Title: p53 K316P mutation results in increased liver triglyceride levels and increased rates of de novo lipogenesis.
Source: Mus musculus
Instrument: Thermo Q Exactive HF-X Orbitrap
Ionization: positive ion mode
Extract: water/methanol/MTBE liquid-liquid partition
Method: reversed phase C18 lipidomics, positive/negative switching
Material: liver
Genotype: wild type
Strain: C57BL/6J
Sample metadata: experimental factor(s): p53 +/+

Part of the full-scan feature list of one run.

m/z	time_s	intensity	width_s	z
812.611	945	1.3e6	68	-
329.167	945	1.2e6	43	-
734.570	945	9.6e5	63	-
865.802	945	9.4e5	8	-
290.269	945	7.5e5	124	-
355.284	945	7.4e5	106	-
746.635	945	7.3e5	116	-
244.291	945	6.6e5	120	-
970.919	947	4.9e6	11	1
834.828	947	4.0e6	7	1
662.718	947	3.7e6	7	1
1107.028	947	2.8e6	8	1
561.561	947	2.7e6	8	1
839.786	947	1.2e6	10	-
975.868	947	1.1e6	5	-
1382.223	947	9.3e5	23	-
954.896	947	9.3e5	5	-
645.619	948	1.7e7	11	1
673.650	948	5.7e6	8	1
1038.941	948	5.3e6	19	1
860.844	948	3.9e6	11	1
535.546	948	3.8e6	7	1
1317.074	948	2.6e6	5	1
563.577	948	1.9e6	11	-
1305.076	948	1.8e6	5	1
1064.954	948	1.6e6	16	1
1026.941	948	1.1e6	12	1
1330.219	948	7.9e5	8	1
918.886	949	2.1e7	11	1
923.842	949	8.3e6	11	1
671.634	949	5.6e6	8	1
643.603	949	4.3e6	10	1
901.861	949	3.6e6	10	1
808.812	949	2.2e6	7	1
1002.987	949	1.9e6	10	1
988.970	949	1.6e6	5	-
1029.001	949	1.1e6	6	-
979.862	949	1.1e6	10	-
371.327	949	9.6e5	121	-
538.492	949	8.2e5	50	-
